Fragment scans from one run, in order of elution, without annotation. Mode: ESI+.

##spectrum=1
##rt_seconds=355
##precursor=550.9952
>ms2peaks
    110.0695 | 250
    124.0848 | 226
    136.0847 | 839
    138.0638 | 999
    167.0899 | 226
    179.0894 | 221
    181.0690 | 483
    518.9560 | 253
    519.9589 | 287
    520.9445 | 267

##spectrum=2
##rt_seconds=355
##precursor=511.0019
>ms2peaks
    96.0543 | 202
    110.0694 | 165
    112.0741 | 133
    124.0847 | 616
    129.1000 | 70
    167.0898 | 999
    168.0928 | 162
    171.1210 | 704
    507.9732 | 517
    508.9610 | 578

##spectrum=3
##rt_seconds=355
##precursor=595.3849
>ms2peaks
    110.0693 | 66
    111.0773 | 63
    124.0850 | 176
    136.0844 | 56
    152.0788 | 100
    167.0899 | 999
    168.0924 | 101
    181.1056 | 95
    348.8837 | 71
    592.9962 | 421

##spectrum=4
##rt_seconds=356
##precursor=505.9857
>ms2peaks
    96.0527 | 279
    97.0601 | 99
    110.0678 | 278
    122.0674 | 77
    124.0829 | 871
    141.1090 | 82
    167.0873 | 999
    168.0900 | 79
    171.1185 | 82
    503.9709 | 250

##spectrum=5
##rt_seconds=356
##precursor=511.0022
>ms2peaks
    96.0527 | 217
    110.0678 | 217
    112.0724 | 194
    124.0829 | 682
    129.0980 | 104
    167.0874 | 999
    168.0899 | 174
    171.1184 | 982
    507.9659 | 653
    508.9558 | 482

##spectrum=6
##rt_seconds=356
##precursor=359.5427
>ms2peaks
    96.0525 | 130
    110.0677 | 140
    124.0830 | 999
    138.0620 | 649
    141.1089 | 607
    155.0877 | 105
    167.0873 | 728
    181.0661 | 759
    185.0972 | 450
    294.8693 | 86

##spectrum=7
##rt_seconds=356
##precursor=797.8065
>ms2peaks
    96.0526 | 40
    110.0677 | 29
    124.0829 | 145
    167.0872 | 999
    168.0903 | 80
    795.7822 | 106

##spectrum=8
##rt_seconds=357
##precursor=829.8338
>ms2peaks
    167.0870 | 91
    442.9212 | 131
    444.9182 | 260
    446.9158 | 96
    447.3796 | 110
    470.9146 | 435
    472.9123 | 999
    473.9153 | 187
    474.9106 | 389
    827.8059 | 331

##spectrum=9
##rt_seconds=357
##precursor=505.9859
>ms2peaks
    96.0527 | 336
    97.0600 | 121
    110.0677 | 359
    122.0674 | 85
    124.0828 | 948
    141.1089 | 84
    167.0872 | 999
    168.0899 | 75
    181.1023 | 71
    503.9703 | 330

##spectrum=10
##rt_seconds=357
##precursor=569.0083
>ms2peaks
    110.0676 | 265
    122.0671 | 999
    197.0965 | 584
    503.9522 | 144
    504.9379 | 171
    534.9645 | 127
    535.9764 | 155
    536.9627 | 248
    538.9610 | 112
    566.9889 | 174

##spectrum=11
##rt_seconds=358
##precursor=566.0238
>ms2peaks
    110.0675 | 273
    122.0671 | 999
    155.0762 | 112
    197.0965 | 623
    502.9392 | 140
    503.9514 | 147
    504.9373 | 215
    534.9639 | 199
    535.9750 | 158
    536.9620 | 334

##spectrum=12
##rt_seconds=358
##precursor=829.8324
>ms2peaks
    167.0868 | 134
    442.9203 | 124
    444.9179 | 268
    446.9160 | 109
    470.9139 | 431
    472.9115 | 999
    473.9150 | 158
    474.9099 | 389
    504.9370 | 137
    827.8055 | 339

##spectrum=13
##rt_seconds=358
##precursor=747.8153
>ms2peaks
    102.0517 | 445
    167.0872 | 389
    200.9475 | 448
    202.9455 | 414
    227.9341 | 404
    325.8732 | 688
    374.9208 | 410
    376.9190 | 999
    422.9225 | 431
    745.7913 | 809

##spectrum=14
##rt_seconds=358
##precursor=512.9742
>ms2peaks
    96.0525 | 86
    110.0676 | 141
    124.0829 | 295
    136.0824 | 129
    167.0871 | 999
    168.0899 | 102
    171.1185 | 175
    179.0871 | 83
    510.9829 | 129
    511.4617 | 313

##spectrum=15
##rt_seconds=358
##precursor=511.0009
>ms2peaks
    96.0526 | 112
    110.0675 | 178
    124.0828 | 437
    125.0881 | 59
    136.0824 | 82
    167.0869 | 999
    168.0901 | 118
    171.1184 | 125
    507.9659 | 500
    508.9570 | 225

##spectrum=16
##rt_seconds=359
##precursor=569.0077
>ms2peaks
    110.0684 | 317
    122.0680 | 999
    137.0785 | 125
    155.0774 | 147
    197.0979 | 727
    504.9403 | 218
    534.9671 | 159
    536.9655 | 322
    538.9637 | 146
    566.9920 | 219

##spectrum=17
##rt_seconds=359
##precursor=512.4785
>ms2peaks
    96.0530 | 82
    110.0685 | 131
    124.0836 | 321
    125.0902 | 66
    136.0834 | 145
    167.0880 | 999
    168.0906 | 123
    171.1197 | 113
    179.0877 | 95
    510.4655 | 79

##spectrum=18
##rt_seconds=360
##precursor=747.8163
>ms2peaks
    102.0522 | 380
    200.9489 | 469
    202.9470 | 418
    227.9355 | 415
    325.8755 | 659
    374.9234 | 429
    376.9213 | 999
    378.9189 | 377
    422.9253 | 463
    745.7954 | 797

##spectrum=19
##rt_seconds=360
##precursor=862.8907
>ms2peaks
    167.0878 | 195
    294.0035 | 214
    462.9484 | 443
    464.9464 | 902
    466.9484 | 305
    498.0024 | 261
    521.9835 | 491
    523.9813 | 999
    525.9796 | 360
    860.8675 | 870

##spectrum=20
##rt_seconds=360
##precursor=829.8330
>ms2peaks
    167.0884 | 232
    442.9227 | 113
    444.9209 | 280
    446.9194 | 104
    470.9164 | 440
    472.9148 | 999
    473.9187 | 188
    474.9127 | 380
    504.9414 | 151
    827.8102 | 347

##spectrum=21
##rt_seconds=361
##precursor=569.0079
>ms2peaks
    80.0484 | 123
    110.0696 | 307
    122.0693 | 999
    155.0791 | 133
    197.1001 | 666
    504.9465 | 176
    534.9736 | 129
    536.9714 | 250
    538.9702 | 119
    566.9984 | 174

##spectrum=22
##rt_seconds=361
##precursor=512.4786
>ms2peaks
    96.0542 | 79
    110.0696 | 165
    124.0849 | 316
    136.0846 | 119
    167.0899 | 999
    168.0922 | 136
    171.1214 | 134
    179.0893 | 68
    509.9659 | 92
    510.4714 | 81

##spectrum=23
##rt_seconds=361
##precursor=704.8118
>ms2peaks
    200.9511 | 641
    202.9489 | 740
    227.9377 | 569
    229.9355 | 682
    325.8789 | 787
    378.9409 | 999
    380.9392 | 488
    701.8146 | 898
    702.8079 | 441
    704.8057 | 685

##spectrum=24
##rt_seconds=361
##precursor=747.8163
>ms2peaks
    102.0534 | 362
    167.0897 | 474
    200.9513 | 380
    325.8796 | 564
    349.0237 | 999
    351.0215 | 686
    374.9279 | 351
    376.9259 | 830
    422.9299 | 400
    745.8049 | 685

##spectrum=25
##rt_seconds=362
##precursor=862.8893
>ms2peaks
    438.9729 | 225
    453.9593 | 218
    462.9536 | 425
    464.9515 | 911
    466.9533 | 316
    498.0084 | 202
    521.9893 | 336
    523.9873 | 680
    525.9855 | 254
    860.8762 | 999

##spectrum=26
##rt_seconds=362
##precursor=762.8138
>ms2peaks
    167.0900 | 288
    240.9695 | 555
    242.9671 | 375
    292.8758 | 650
    294.8738 | 999
    319.8693 | 250
    380.9016 | 304
    382.8993 | 505
    390.9404 | 297
    759.8192 | 253

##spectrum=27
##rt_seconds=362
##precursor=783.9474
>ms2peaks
    375.0183 | 190
    388.0261 | 194
    400.0427 | 176
    402.0416 | 205
    417.0696 | 182
    419.0677 | 236
    443.0485 | 951
    444.0518 | 197
    445.0465 | 999
    781.9351 | 770

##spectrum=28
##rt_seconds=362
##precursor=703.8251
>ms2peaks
    200.9530 | 364
    202.9508 | 362
    227.9398 | 344
    229.9379 | 323
    325.8820 | 455
    376.9466 | 233
    378.9445 | 580
    380.9425 | 225
    701.8210 | 644
    703.8189 | 999

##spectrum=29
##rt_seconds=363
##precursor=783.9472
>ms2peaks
    375.0215 | 207
    388.0297 | 201
    400.0461 | 201
    402.0446 | 227
    419.0710 | 243
    443.0521 | 950
    444.0558 | 197
    445.0501 | 999
    781.9423 | 839
    783.9399 | 939

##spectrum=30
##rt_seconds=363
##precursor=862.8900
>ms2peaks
    421.9499 | 127
    438.9766 | 130
    453.9630 | 142
    462.9571 | 160
    464.9560 | 353
    466.9596 | 144
    498.0129 | 120
    523.9919 | 205
    860.8842 | 668
    862.8823 | 999

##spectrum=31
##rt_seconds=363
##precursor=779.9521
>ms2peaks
    373.0239 | 222
    386.0313 | 222
    400.0466 | 246
    402.0454 | 124
    417.0736 | 247
    419.0715 | 116
    443.0525 | 999
    444.0558 | 135
    445.0505 | 454
    779.9442 | 345

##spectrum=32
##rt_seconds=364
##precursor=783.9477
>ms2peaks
    375.0233 | 203
    388.0311 | 205
    400.0481 | 209
    402.0465 | 235
    417.0749 | 198
    419.0728 | 237
    443.0536 | 980
    445.0520 | 999
    781.9448 | 828
    783.9427 | 903

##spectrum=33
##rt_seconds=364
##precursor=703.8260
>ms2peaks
    200.9536 | 353
    202.9517 | 335
    227.9406 | 314
    229.9388 | 287
    325.8830 | 429
    376.9474 | 210
    378.9457 | 543
    380.9437 | 210
    701.8235 | 639
    703.8210 | 999

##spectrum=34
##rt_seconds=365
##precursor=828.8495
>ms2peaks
    401.9250 | 274
    427.9210 | 226
    429.9197 | 506
    444.9319 | 405
    446.9408 | 229
    470.9277 | 241
    472.9254 | 539
    474.9239 | 206
    826.8454 | 674
    828.8439 | 999

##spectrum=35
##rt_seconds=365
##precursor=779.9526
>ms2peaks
    373.0251 | 244
    386.0331 | 224
    400.0484 | 251
    402.0465 | 124
    417.0748 | 263
    419.0730 | 136
    443.0540 | 999
    444.0573 | 139
    445.0522 | 454
    779.9473 | 347

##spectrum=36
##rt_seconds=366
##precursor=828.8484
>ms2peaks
    294.8778 | 197
    401.9258 | 265
    427.9213 | 206
    429.9206 | 456
    444.9335 | 376
    446.9422 | 217
    470.9287 | 212
    472.9264 | 494
    826.8472 | 659
    828.8452 | 999

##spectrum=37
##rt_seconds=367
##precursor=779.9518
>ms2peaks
    167.0924 | 153
    373.0259 | 249
    386.0334 | 233
    400.0492 | 252
    417.0754 | 262
    419.0742 | 149
    443.0554 | 999
    444.0587 | 158
    445.0534 | 443
    779.9490 | 381

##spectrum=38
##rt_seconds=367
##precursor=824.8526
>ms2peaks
    399.9280 | 549
    401.9266 | 567
    427.9226 | 938
    429.9210 | 988
    442.9343 | 701
    444.9359 | 849
    446.9464 | 495
    470.9286 | 974
    472.9268 | 999
    824.8484 | 722

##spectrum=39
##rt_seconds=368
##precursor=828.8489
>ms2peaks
    294.8786 | 213
    401.9264 | 290
    427.9227 | 238
    429.9214 | 503
    444.9341 | 408
    446.9431 | 228
    470.9293 | 252
    472.9278 | 515
    826.8495 | 661
    828.8475 | 999

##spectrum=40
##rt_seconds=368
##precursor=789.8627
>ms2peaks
    167.0923 | 50
    325.8852 | 62
    462.9864 | 415
    463.9894 | 86
    464.9841 | 999
    465.9879 | 179
    466.9825 | 399
    467.9859 | 71
    787.8636 | 456
    789.8615 | 713

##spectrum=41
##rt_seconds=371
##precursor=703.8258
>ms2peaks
    227.9418 | 67
    229.9394 | 64
    278.8659 | 58
    280.8630 | 140
    376.9495 | 321
    378.9474 | 772
    379.9503 | 107
    380.9455 | 322
    701.8262 | 651
    703.8243 | 999

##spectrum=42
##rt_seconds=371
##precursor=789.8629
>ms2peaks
    462.9860 | 405
    463.9890 | 90
    464.9836 | 999
    465.9867 | 167
    466.9820 | 392
    467.9858 | 61
    758.8730 | 67
    760.8707 | 83
    787.8629 | 450
    789.8611 | 710

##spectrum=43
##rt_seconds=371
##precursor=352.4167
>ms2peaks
    199.9465 | 478
    200.9540 | 335
    201.9444 | 439
    202.9518 | 300
    227.9415 | 494
    229.9396 | 493
    278.8656 | 428
    280.8628 | 999
    282.8611 | 475
    329.9055 | 210

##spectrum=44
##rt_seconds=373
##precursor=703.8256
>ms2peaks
    227.9410 | 65
    229.9391 | 65
    278.8655 | 59
    280.8623 | 148
    376.9483 | 348
    378.9462 | 808
    379.9494 | 110
    380.9443 | 342
    701.8239 | 640
    703.8220 | 999

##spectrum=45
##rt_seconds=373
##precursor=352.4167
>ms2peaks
    199.9459 | 403
    200.9540 | 320
    201.9444 | 429
    202.9518 | 336
    227.9409 | 538
    229.9390 | 448
    278.8646 | 526
    280.8621 | 999
    282.8608 | 509
    329.9036 | 183

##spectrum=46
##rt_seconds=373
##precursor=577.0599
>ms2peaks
    96.0555 | 28
    124.0865 | 136
    141.1132 | 41
    167.0921 | 999
    168.0948 | 81
    575.0593 | 71
    577.0569 | 141

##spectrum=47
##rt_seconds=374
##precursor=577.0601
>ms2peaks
    96.0554 | 34
    110.0707 | 26
    124.0863 | 164
    141.1128 | 47
    167.0918 | 999
    168.0945 | 87
    575.0571 | 64
    577.0557 | 129

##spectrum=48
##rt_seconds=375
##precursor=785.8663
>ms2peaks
    110.0707 | 45
    167.0920 | 25
    462.9835 | 898
    463.9866 | 149
    464.9816 | 999
    465.9850 | 125
    466.9802 | 189
    783.8222 | 26
    783.9419 | 23
    785.8611 | 223

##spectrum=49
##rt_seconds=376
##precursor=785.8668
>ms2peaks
    110.0708 | 60
    127.0976 | 34
    167.0922 | 40
    462.9841 | 904
    463.9875 | 134
    464.9822 | 999
    465.9854 | 112
    466.9804 | 184
    783.8229 | 32
    785.8614 | 213

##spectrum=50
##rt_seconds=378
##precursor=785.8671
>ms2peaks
    110.0711 | 37
    127.0975 | 23
    130.0860 | 26
    462.9852 | 871
    463.9886 | 138
    464.9831 | 999
    465.9866 | 119
    466.9816 | 177
    783.9454 | 25
    785.8641 | 212

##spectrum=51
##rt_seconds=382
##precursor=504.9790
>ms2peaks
    122.0715 | 249
    123.0790 | 142
    124.0871 | 343
    167.0929 | 496
    278.8837 | 129
    292.8809 | 521
    294.8789 | 999
    296.8768 | 482
    331.1628 | 138
    358.1734 | 169

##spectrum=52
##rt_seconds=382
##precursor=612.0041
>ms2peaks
    278.8844 | 372
    292.8812 | 519
    294.8788 | 999
    296.8771 | 470
    336.1192 | 281
    379.1246 | 416
    455.0619 | 298
    456.0612 | 701
    457.0603 | 369
    612.0029 | 534

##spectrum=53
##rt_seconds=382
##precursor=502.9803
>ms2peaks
    122.0714 | 204
    123.0790 | 122
    124.0870 | 247
    167.0928 | 407
    194.1039 | 121
    292.8808 | 589
    294.8786 | 999
    296.8767 | 366
    331.1627 | 130
    358.1736 | 174

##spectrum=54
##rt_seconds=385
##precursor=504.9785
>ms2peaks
    122.0714 | 217
    123.0788 | 145
    124.0870 | 266
    167.0928 | 423
    194.1039 | 140
    292.8808 | 535
    294.8788 | 999
    296.8767 | 487
    331.1627 | 138
    358.1735 | 166

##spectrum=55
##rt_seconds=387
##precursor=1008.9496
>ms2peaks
    122.0715 | 798
    124.0872 | 363
    141.1136 | 440
    162.1027 | 431
    167.0930 | 548
    503.9875 | 390
    505.9863 | 860
    507.9844 | 348
    1006.9519 | 639
    1008.9497 | 999

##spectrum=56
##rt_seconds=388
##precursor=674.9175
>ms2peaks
    122.0717 | 195
    167.0933 | 244
    292.8815 | 510
    294.8795 | 999
    296.8775 | 495
    349.0377 | 365
    350.0367 | 194
    503.9808 | 253
    504.9791 | 357
    505.9794 | 276

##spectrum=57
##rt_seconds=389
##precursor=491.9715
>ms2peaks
    98.0717 | 87
    110.0716 | 999
    111.0744 | 57
    124.0872 | 27
    127.0983 | 133
    153.0774 | 81
    167.0934 | 32
    294.8795 | 34
    489.9734 | 191
    491.9711 | 407

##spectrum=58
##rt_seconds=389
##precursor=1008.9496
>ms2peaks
    122.0715 | 833
    124.0873 | 409
    141.1138 | 517
    162.1029 | 357
    167.0933 | 657
    503.9890 | 475
    505.9869 | 999
    507.9854 | 425
    1006.9536 | 536
    1008.9520 | 816

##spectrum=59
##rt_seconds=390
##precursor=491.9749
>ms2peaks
    96.0561 | 171
    97.0638 | 93
    98.0717 | 88
    110.0718 | 999
    124.0874 | 807
    125.0904 | 70
    127.0983 | 109
    141.1142 | 156
    167.0934 | 194
    489.9910 | 734

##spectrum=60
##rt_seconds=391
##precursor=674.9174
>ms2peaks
    122.0719 | 244
    167.0936 | 289
    292.8823 | 500
    294.8801 | 999
    296.8783 | 471
    349.0384 | 343
    350.0377 | 181
    503.9819 | 240
    504.9807 | 335
    505.9818 | 284

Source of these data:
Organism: Suberea (sponge)
Sample: setting: Solomon Islands; extract: dichloromethane-methanol (1:1); material: frozen sponge tissue; method: C18 reversed phase, positive ESI, Bruker ImpactII Qq-TOF
Study: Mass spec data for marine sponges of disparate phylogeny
